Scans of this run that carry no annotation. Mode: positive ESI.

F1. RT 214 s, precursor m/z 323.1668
**very strong [> 60 %]** 285.2787	321.1640
**strong [25–60 %]** 246.1123	178.9180	240.9200	125.1062	292.9825	263.2049	163.1022	233.0743	275.0354	163.0692	283.9940	305.1372	223.0848	265.2104	104.9641	177.0939

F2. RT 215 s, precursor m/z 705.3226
**very strong [> 60 %]** 181.0495	343.1017
**strong [25–60 %]** 681.7709	219.1020	698.2740	138.0685	328.1570	307.0730	560.5573	95.0583	323.1165	347.9441	435.2327	441.1356	517.0380	699.9157	247.0185	459.1340

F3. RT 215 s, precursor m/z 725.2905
**very strong [> 60 %]** 655.5175	163.0412	305.0363	723.4015	105.0762	316.7875	337.0393	177.0886	299.0530	533.6727	532.8134	615.0786	274.9859	616.0414	721.8854	147.1190	607.1091	617.5192

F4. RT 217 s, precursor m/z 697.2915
**very strong [> 60 %]** 695.2374	181.0533
**strong [25–60 %]** 545.9266	427.5130	359.1365	542.5793	453.2271	405.1133	531.6670	241.1678	483.1284	410.0349	191.0782	343.1544	325.2063	177.0573	231.0861	679.4104

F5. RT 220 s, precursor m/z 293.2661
**very strong [> 60 %]** 160.1330
**strong [25–60 %]** 273.2227	193.1413	91.0542	193.1883	262.9053	145.1130	85.0259	252.0961	196.1036	158.1192	249.1536	221.1219
**medium [5–25 %]** 142.1252	172.9897	132.8622	176.1448	203.1013

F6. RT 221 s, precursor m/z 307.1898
**very strong [> 60 %]** 107.0512
**strong [25–60 %]** 108.0552	249.1433	148.0501	227.0291	199.1165	248.1276	159.0791	219.0465	271.0931	291.2010	131.0459	92.0272	187.1080	235.1546	189.1273	213.1374	273.1876

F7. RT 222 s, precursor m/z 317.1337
**very strong [> 60 %]** 315.2245	216.0935
**strong [25–60 %]** 107.0512	251.0861	134.0670	290.1356	291.0347	181.0998	201.0024	259.0603	124.9885	231.0135	110.9769	301.0980	203.0276	211.1287	231.0679	300.1629

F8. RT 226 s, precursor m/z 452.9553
**very strong [> 60 %]** 451.2501	433.2675
**strong [25–60 %]** 447.2597	199.1359	225.0571	432.1415	446.2628	123.0801	450.2487	418.2839	383.0002	406.1227	416.0525	332.1255	418.6707	451.1739	433.2095	296.1216

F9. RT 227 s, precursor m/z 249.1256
**very strong [> 60 %]** 193.0501	128.0799	247.1755	232.0885	168.9772	247.0973	158.9938	107.1016
**strong [25–60 %]** 189.0151	167.0760	232.1734	107.0727	219.0171
**medium [5–25 %]** 129.8245

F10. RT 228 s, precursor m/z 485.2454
**very strong [> 60 %]** 441.1619	337.2047
**strong [25–60 %]** 254.1448	348.0935	417.2556	417.1214	483.2695	343.1618	293.0787	200.9856	331.7417	469.0384	395.0250	433.2475	177.1156	187.0831	155.1009	482.2890

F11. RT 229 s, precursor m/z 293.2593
**very strong [> 60 %]** 160.1337
**strong [25–60 %]** 174.0305	227.9597	161.1422	252.1311	277.2121
**medium [5–25 %]** 273.2150	142.1226	134.0624	231.9704	153.1270	159.1193	231.0983	140.1226	160.1779	165.1653	145.0484	234.1182

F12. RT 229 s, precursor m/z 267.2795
**very strong [> 60 %]** 134.9441	140.0802	249.1507	208.8995	115.0386	109.1045	151.1462	227.1972	265.1396	265.2501	249.1161	101.0543	265.0783	210.1180	169.0834	221.0333	265.0233
**strong [25–60 %]** 247.1350

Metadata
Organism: Homo sapiens
Mass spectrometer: maXis
Extract: ethanol-water (1:1)
Clinical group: healthy
Method: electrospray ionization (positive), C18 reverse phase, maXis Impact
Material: skin swab
Title: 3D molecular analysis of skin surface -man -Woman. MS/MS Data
